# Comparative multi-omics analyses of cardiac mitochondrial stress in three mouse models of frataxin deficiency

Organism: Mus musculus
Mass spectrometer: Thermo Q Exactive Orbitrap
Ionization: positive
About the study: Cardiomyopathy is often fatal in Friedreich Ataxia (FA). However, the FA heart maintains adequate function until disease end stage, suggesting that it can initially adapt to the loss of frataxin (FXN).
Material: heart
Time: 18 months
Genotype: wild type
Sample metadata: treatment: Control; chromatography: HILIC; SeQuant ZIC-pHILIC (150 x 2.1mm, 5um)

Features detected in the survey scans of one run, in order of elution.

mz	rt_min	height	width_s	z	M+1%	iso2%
168.025	8.54	3.0e4	10	-	-	-
107.967	8.56	2.2e5	19	-	-	-
164.074	8.56	1.9e5	11	-	-	-
231.170	8.56	9.2e4	12	-	-	-
267.136	8.56	7.1e4	11	-	-	-
143.081	8.56	6.1e4	30	-	-	-
213.160	8.56	4.1e4	96	-	-	-
332.254	8.56	4.0e4	12	-	-	-
107.070	8.56	3.2e4	80	-	-	-
404.031	8.56	3.1e4	11	-	-	-
167.055	8.56	3.0e4	73	-	-	-
274.092	8.56	2.9e4	7	-	-	-
165.925	8.56	2.5e4	17	-	-	-
209.052	8.58	9.2e4	10	-	-	-
536.164	8.58	4.4e4	6	-	-	-
112.075	8.58	3.4e4	124	-	-	-
331.981	8.58	3.1e4	12	-	-	-
126.128	8.58	3.0e4	78	-	-	-
324.128	8.58	2.8e4	9	-	-	-
191.103	8.60	1.3e5	7	-	-	-
319.054	8.60	9.1e4	15	-	-	-
235.066	8.60	5.8e4	9	-	-	-
392.287	8.60	4.4e4	14	-	-	-
758.219	8.60	3.6e4	12	-	-	-
168.123	8.60	3.4e4	14	-	-	-
193.001	8.60	3.0e4	9	-	-	-
189.970	8.60	3.0e4	12	-	-	-
389.345	8.62	6.7e4	120	-	-	-
125.083	8.62	4.8e4	6	-	-	-
223.041	8.62	3.7e4	12	-	-	-
214.996	8.62	2.7e4	7	-	-	-
142.086	8.64	1.6e5	12	-	-	-
72.080	8.64	1.5e5	7	-	-	-
141.066	8.64	1.0e5	10	-	-	-
146.019	8.64	7.1e4	31	-	-	-
267.110	8.64	5.4e4	10	-	-	-
208.025	8.64	5.0e4	19	-	-	-
760.217	8.64	3.1e4	10	-	-	-
190.143	8.66	1.4e5	11	-	-	-
253.066	8.66	5.0e4	7	-	-	-
316.025	8.66	3.6e4	9	-	-	-
174.013	8.66	3.5e4	6	-	-	-
182.048	8.66	3.4e4	11	-	-	-
294.093	8.66	3.4e4	6	-	-	-
207.081	8.68	5.6e4	51	-	-	-
392.147	8.68	5.4e4	11	-	-	-
248.004	8.68	5.1e4	40	-	-	-
115.086	8.68	4.5e4	95	-	-	-
164.136	8.68	3.7e4	12	-	-	-
105.042	8.70	4.2e5	91	1	9	-
166.051	8.70	3.1e5	33	-	-	-
222.055	8.70	2.0e5	133	-	-	-
242.115	8.70	1.7e5	10	-	-	-
197.059	8.70	8.5e4	9	-	-	-
146.980	8.70	4.8e4	11	-	-	-
202.055	8.70	3.5e4	9	-	-	-
610.183	8.70	3.5e4	5	-	-	-
185.059	8.70	3.3e4	5	-	-	-
109.076	8.70	3.1e4	10	-	-	-
329.006	8.72	1.6e5	31	-	-	-
222.005	8.72	8.5e4	15	-	-	-
316.067	8.72	8.3e4	10	-	-	-
173.092	8.72	7.5e4	9	-	-	-
369.212	8.72	7.4e4	10	-	-	-
70.064	8.72	4.3e4	14	-	-	-
226.073	8.72	4.1e4	35	-	-	-
286.996	8.72	3.6e4	31	-	-	-
168.051	8.72	2.9e4	7	-	-	-
206.027	8.74	2.6e5	49	-	-	-
189.123	8.74	9.8e4	9	-	-	-
224.088	8.74	8.6e4	19	-	-	-
126.022	8.74	6.9e4	10	-	-	-
288.030	8.74	5.9e4	11	-	-	-
335.111	8.74	3.3e4	9	-	-	-
160.123	8.76	2.8e5	16	-	-	-
183.061	8.76	2.2e5	35	-	-	-
160.121	8.76	1.9e5	12	-	-	-
343.233	8.76	6.5e4	6	-	-	-
140.001	8.76	5.6e4	103	-	-	-
249.001	8.76	5.1e4	18	-	-	-
247.003	8.78	2.9e5	40	-	-	-
146.081	8.78	9.4e4	14	-	-	-
157.134	8.78	5.5e4	6	-	-	-
227.069	8.80	9.1e4	17	-	-	-
103.039	8.80	8.0e4	14	-	-	-
142.035	8.80	2.7e4	38	-	-	-
122.081	8.82	2.7e5	12	-	-	-
102.091	8.82	1.6e5	22	-	-	-
144.065	8.82	1.1e5	16	-	-	-
162.614	8.82	6.9e4	9	-	-	-
292.035	8.82	6.3e4	7	-	-	-
182.115	8.84	4.6e5	11	-	-	-
82.052	8.84	2.0e5	85	-	-	-
85.028	8.84	3.8e4	10	-	-	-
123.040	8.84	2.8e4	31	-	-	-
307.222	8.84	2.5e4	6	-	-	-
101.059	8.86	1.4e5	7	-	-	-
200.068	8.86	1.0e5	14	-	-	-
144.927	8.86	1.0e5	28	-	-	-
100.112	8.86	8.1e4	7	-	-	-
160.626	8.86	3.3e4	12	-	-	-
162.099	8.89	1.7e5	16	-	-	-
316.079	8.89	9.0e4	14	-	-	-
162.126	8.91	1.5e5	12	-	-	-
221.186	8.91	1.3e5	6	-	-	-
212.128	8.91	1.0e5	7	-	-	-
285.129	8.91	5.3e4	11	-	-	-
243.183	8.93	3.5e5	5	-	-	-
180.159	8.93	8.0e4	176	-	-	-
136.021	8.93	5.9e4	52	-	-	-
186.185	8.93	5.5e4	9	-	-	-
102.066	8.93	4.6e4	7	-	-	-
207.077	8.95	1.3e5	20	-	-	-
118.065	8.95	8.1e4	10	-	-	-
308.047	8.95	4.9e4	13	-	-	-
249.001	8.95	4.8e4	23	-	-	-
136.076	8.97	4.6e5	13	1	10	-
104.992	8.97	2.1e5	81	-	-	-
124.024	8.97	1.4e5	64	-	-	-
184.045	8.97	1.3e5	24	-	-	-
147.044	8.97	7.3e4	10	-	-	-
226.072	8.97	5.3e4	18	-	-	-
116.107	8.97	5.1e4	44	-	-	-
122.096	8.97	4.5e4	69	-	-	-
264.071	8.97	3.8e4	9	-	-	-
358.196	8.97	3.6e4	8	-	-	-
450.059	8.97	3.4e4	9	-	-	-
275.090	8.97	3.2e4	17	-	-	-
335.111	8.97	3.0e4	15	-	-	-
181.028	8.99	4.4e5	148	1	8	-
226.045	8.99	3.1e5	11	1	14	-
208.075	8.99	1.8e5	63	-	-	-
123.044	8.99	1.3e5	10	-	-	-
109.076	8.99	1.2e5	5	-	-	-
327.079	8.99	1.1e5	10	1	24	-
305.098	8.99	1.1e5	11	1	18	-
119.049	8.99	8.4e4	13	-	-	-
201.087	8.99	8.0e4	13	-	-	-
265.111	8.99	7.6e4	10	-	-	-
286.053	8.99	7.3e4	13	-	-	-
107.967	8.99	7.0e4	52	-	-	-
164.136	8.99	5.5e4	51	-	-	-
166.086	8.99	4.4e4	52	-	-	-
248.026	8.99	4.3e4	9	-	-	-
186.995	8.99	4.0e4	55	-	-	-
140.001	8.99	4.0e4	22	-	-	-
179.053	8.99	3.8e4	15	-	-	-
758.220	8.99	3.6e4	29	-	-	-
242.018	8.99	3.6e4	7	-	-	-
284.003	8.99	3.5e4	10	-	-	-
106.971	8.99	2.9e4	19	-	-	-
144.102	9.01	1.5e5	10	-	-	-
368.056	9.01	9.6e4	11	1	28	-
291.191	9.01	7.4e4	10	-	-	-
241.049	9.01	7.1e4	28	-	-	-
398.070	9.01	3.1e4	18	-	-	-
173.092	9.01	2.9e4	42	-	-	-
140.037	9.03	6.3e4	8	-	-	-
223.041	9.03	4.5e4	15	-	-	-
157.133	9.03	4.3e4	46	-	-	-
151.086	9.03	3.1e4	43	-	-	-
149.128	9.03	3.1e4	9	-	-	-
225.072	9.05	3.7e5	73	-	-	-
100.112	9.05	8.4e4	18	-	-	-
198.112	9.05	5.3e4	10	-	-	-
261.144	9.05	4.0e4	9	-	-	-
141.102	9.05	4.0e4	14	-	-	-
172.169	9.05	2.9e4	55	-	-	-
168.051	9.05	2.8e4	18	-	-	-
265.051	9.05	2.8e4	13	-	-	-
107.070	9.05	2.8e4	48	-	-	-
109.076	9.07	1.9e5	9	-	-	-
180.105	9.07	1.1e5	51	-	-	-
146.165	9.07	1.1e5	37	-	-	-
176.139	9.07	7.9e4	13	-	-	-
156.102	9.07	6.0e4	9	-	-	-
127.100	9.07	4.8e4	9	-	-	-
168.946	9.07	3.2e4	58	-	-	-
185.059	9.07	3.1e4	15	-	-	-
180.101	9.07	2.7e4	14	-	-	-
330.008	9.07	2.6e4	14	-	-	-
136.062	9.09	3.6e5	8	-	-	-
84.081	9.09	1.5e5	12	-	-	-
189.134	9.09	1.1e5	14	-	-	-
244.129	9.09	4.3e4	9	-	-	-
202.056	9.09	3.5e4	31	-	-	-
208.025	9.09	2.9e4	27	-	-	-
161.092	9.12	1.4e5	10	-	-	-
200.023	9.12	3.5e4	22	-	-	-
200.996	9.12	2.7e4	26	-	-	-
134.117	9.14	8.4e4	21	-	-	-
276.155	9.14	7.6e4	12	-	-	-
134.081	9.14	4.3e4	14	-	-	-
167.055	9.14	3.6e4	19	-	-	-
188.139	9.14	2.8e4	17	-	-	-
139.050	9.16	3.3e5	13	1	6	-
74.060	9.16	1.4e5	162	-	-	-
230.113	9.16	4.2e4	10	-	-	-
180.069	9.16	2.7e4	9	-	-	-
241.154	9.16	2.6e4	44	-	-	-
88.076	9.18	3.9e5	13	1	5	-
170.969	9.18	1.7e5	12	-	-	-
214.056	9.18	1.3e5	10	-	-	-
106.090	9.18	7.5e4	12	-	-	-
127.086	9.18	6.9e4	44	-	-	-
106.089	9.18	6.2e4	13	-	-	-
203.102	9.18	5.2e4	12	-	-	-
117.102	9.18	3.9e4	44	-	-	-
231.028	9.18	3.3e4	10	-	-	-
96.064	9.18	2.8e4	48	-	-	-
153.066	9.20	6.9e4	10	-	-	-
154.086	9.20	6.2e4	21	-	-	-
317.174	9.20	5.1e4	10	-	-	-
192.123	9.20	4.8e4	18	-	-	-
70.065	9.20	4.4e4	14	-	-	-
96.068	9.20	3.9e4	10	-	-	-
207.081	9.20	3.8e4	20	-	-	-
293.109	9.20	3.5e4	9	-	-	-
110.060	9.20	3.2e4	44	-	-	-
125.090	9.20	3.0e4	47	-	-	-
150.055	9.20	2.9e4	46	-	-	-
207.124	9.20	2.6e4	46	-	-	-
171.090	9.22	1.5e5	10	-	-	-
157.061	9.22	9.0e4	12	-	-	-
213.123	9.22	5.0e4	48	-	-	-
211.996	9.22	3.6e4	12	-	-	-
88.112	9.22	2.6e4	48	-	-	-
444.092	9.25	7.7e4	12	-	-	-
147.076	9.25	7.5e4	13	-	-	-
184.063	9.25	4.2e4	18	-	-	-
122.071	9.29	7.6e4	20	-	-	-
219.071	9.29	4.7e4	11	-	-	-
140.082	9.29	4.6e4	26	-	-	-
417.150	9.29	4.0e4	13	-	-	-
125.071	9.31	4.2e5	41	-	-	-
197.089	9.31	1.9e5	11	1	9	-
204.098	9.31	1.3e5	12	-	-	-
143.081	9.31	5.7e4	44	-	-	-
178.107	9.31	5.3e4	15	-	-	-
168.077	9.31	4.8e4	38	-	-	-
131.118	9.31	4.2e4	25	-	-	-
126.066	9.31	3.8e4	47	-	-	-
304.050	9.31	3.5e4	16	-	-	-
386.239	9.31	2.8e4	20	-	-	-
415.134	9.31	2.5e4	8	-	-	-
213.098	9.33	2.8e5	60	-	-	-
250.051	9.33	1.1e5	30	-	-	-
203.139	9.33	1.0e5	12	1	12	-
270.148	9.33	5.6e4	42	-	-	-
80.948	9.33	4.9e4	46	-	-	-
260.973	9.33	3.7e4	13	-	-	-
263.023	9.33	3.5e4	16	-	-	-
129.102	9.33	3.3e4	46	-	-	-
378.132	9.33	2.7e4	9	-	-	-
287.992	9.33	2.7e4	12	-	-	-
203.015	9.36	2.5e5	13	-	-	-
282.068	9.36	6.3e4	15	-	-	-
113.071	9.36	6.2e4	47	-	-	-
345.026	9.36	4.0e4	16	-	-	-
236.072	9.36	4.0e4	42	-	-	-
277.089	9.36	3.3e4	11	-	-	-
120.055	9.36	3.2e4	43	-	-	-
140.068	9.36	2.8e4	23	-	-	-
218.113	9.36	2.7e4	19	-	-	-
162.087	9.38	3.0e4	9	-	-	-
307.100	9.38	2.8e4	11	-	-	-
72.081	9.40	4.5e4	57	-	-	-
105.074	9.40	4.3e4	39	-	-	-
174.112	9.42	6.5e4	12	-	-	-
170.048	9.42	3.6e4	11	-	-	-
205.068	9.45	1.1e5	13	-	-	-
148.993	9.45	2.5e4	44	-	-	-
117.066	9.47	3.2e5	13	1	5	-
405.199	9.47	3.6e4	23	-	-	-
126.074	9.47	2.7e4	33	-	-	-
127.050	9.49	3.0e5	9	1	7	-
385.128	9.49	2.5e5	11	1	13	-
263.160	9.49	1.3e5	9	1	11	-
177.087	9.49	4.3e4	11	-	-	-
260.171	9.49	3.7e4	13	-	-	-
156.065	9.49	3.6e4	12	-	-	-
191.102	9.49	3.1e4	11	-	-	-
261.121	9.49	3.0e4	20	-	-	-
596.216	9.49	3.0e4	11	-	-	-
207.097	9.49	2.6e4	8	-	-	-
112.087	9.51	3.2e5	41	1	6	-
101.071	9.51	1.2e5	54	-	-	-
393.297	9.51	4.7e4	25	1	26	-
89.071	9.51	3.4e4	43	-	-	-
168.123	9.51	3.4e4	38	-	-	-
297.192	9.51	3.3e4	12	-	-	-
187.108	9.51	3.1e4	30	-	-	-
134.071	9.51	2.7e4	33	-	-	-
422.158	9.51	2.6e4	22	-	-	-
183.043	9.54	2.6e5	11	-	-	-
90.091	9.54	1.4e5	41	-	-	-
103.086	9.54	1.2e5	28	-	-	-
227.007	9.54	7.7e4	11	-	-	-
190.107	9.54	6.4e4	38	-	-	-
126.022	9.54	5.5e4	19	-	-	-
120.102	9.54	4.2e4	19	-	-	-
162.076	9.54	4.2e4	23	-	-	-
92.070	9.54	3.1e4	24	-	-	-
120.065	9.54	2.9e4	47	-	-	-
128.082	9.54	2.6e4	37	-	-	-
144.982	9.56	1.4e5	46	-	-	-
129.066	9.56	1.2e5	13	-	-	-
146.980	9.56	7.1e4	42	-	-	-
188.035	9.56	5.9e4	9	-	-	-
100.039	9.56	3.4e4	46	-	-	-
159.113	9.56	3.2e4	44	-	-	-
231.134	9.56	2.6e4	34	-	-	-
166.053	9.58	3.1e5	9	-	-	-
288.191	9.58	7.8e4	12	-	-	-
174.087	9.58	3.7e4	12	-	-	-
210.017	9.58	3.5e4	9	-	-	-
247.093	9.58	2.8e4	17	-	-	-
206.102	9.60	1.1e5	9	-	-	-
247.140	9.60	9.2e4	10	-	-	-
252.144	9.60	3.9e4	14	-	-	-
167.093	9.60	2.6e4	26	-	-	-
479.093	9.60	2.6e4	12	-	-	-
174.997	9.60	2.5e4	8	-	-	-
276.144	9.62	2.4e5	9	1	13	-
457.111	9.62	8.9e4	13	1	20	-
239.139	9.62	4.8e4	40	-	-	-
195.123	9.62	4.7e4	51	-	-	-
156.138	9.62	2.6e4	42	-	-	-
90.055	9.64	4.4e5	14	-	-	-
148.097	9.64	8.1e4	14	-	-	-
125.107	9.64	5.9e4	53	-	-	-
298.044	9.64	4.9e4	6	-	-	-
157.097	9.64	2.6e4	43	-	-	-
276.062	9.67	7.4e4	9	-	-	-
88.087	9.67	3.6e4	12	-	-	-
237.054	9.67	3.3e4	9	-	-	-
145.097	9.67	3.1e4	39	-	-	-
167.081	9.67	2.9e4	47	-	-	-
178.122	9.67	2.6e4	47	-	-	-
330.165	9.67	2.5e4	13	-	-	-
204.123	9.69	2.3e5	49	1	15	-
254.080	9.69	2.1e5	11	1	10	-
132.066	9.69	1.7e5	6	-	-	-
214.091	9.69	1.4e5	58	-	-	-
72.055	9.69	6.9e4	5	-	-	-
369.224	9.69	5.6e4	10	-	-	-
186.034	9.69	3.8e4	42	-	-	-
290.159	9.69	3.5e4	8	-	-	-
348.070	9.69	3.3e4	10	-	-	-
263.061	9.69	3.1e4	11	-	-	-
276.191	9.71	3.9e5	10	1	12	-
808.146	9.71	3.6e5	10	1	34	8
186.123	9.71	1.2e5	50	1	23	-
830.127	9.71	1.2e5	10	1	38	-
132.108	9.71	6.0e4	5	-	-	-
248.169	9.71	5.6e4	55	-	-	-
165.113	9.71	5.5e4	46	-	-	-
142.122	9.71	5.0e4	44	-	-	-
852.108	9.71	4.7e4	8	-	-	-
236.049	9.71	3.4e4	6	-	-	-
205.118	9.71	2.9e4	7	-	-	-
166.097	9.73	9.7e4	52	-	-	-
164.067	9.73	6.1e4	8	-	-	-
198.089	9.73	4.7e4	9	-	-	-
304.175	9.73	4.6e4	51	-	-	-
213.159	9.73	4.5e4	53	-	-	-
159.100	9.73	4.3e4	10	-	-	-
263.111	9.73	3.9e4	9	-	-	-
392.287	9.73	3.6e4	54	-	-	-
192.014	9.73	3.5e4	6	-	-	-
307.097	9.75	7.9e4	5	-	-	-
329.091	9.75	6.5e4	6	-	-	-
227.060	9.75	5.7e4	14	-	-	-
291.702	9.75	5.4e4	5	-	-	-
961.194	9.75	4.6e4	4	-	-	-
536.164	9.75	4.0e4	54	-	-	-
307.109	9.77	2.1e5	7	-	-	-
210.054	9.77	9.2e4	9	-	-	-
939.213	9.77	8.5e4	7	-	-	-
365.146	9.77	7.6e4	6	-	-	-
87.350	9.77	5.9e4	11	-	-	-
362.083	9.77	5.7e4	7	-	-	-
239.102	9.77	5.0e4	10	-	-	-
124.087	9.79	4.2e5	18	-	-	-
917.232	9.79	1.7e5	9	1	40	-
496.215	9.79	1.4e5	6	-	-	-
230.140	9.79	1.2e5	54	-	-	-
438.179	9.79	1.1e5	6	-	-	-
350.101	9.81	4.2e5	11	-	-	-
542.231	9.81	2.2e5	10	-	-	-
132.115	9.81	1.9e5	7	-	-	-
673.299	9.81	1.2e5	8	-	-	-
296.065	9.81	1.1e5	9	-	-	-
194.084	9.81	9.0e4	44	-	-	-
605.302	9.81	8.7e4	10	-	-	-
128.107	9.81	8.2e4	58	-	-	-
325.153	9.81	6.4e4	5	-	-	-
255.093	9.83	1.6e5	21	-	-	-
612.800	9.83	1.0e5	6	-	-	-
124.039	9.83	9.1e4	12	-	-	-
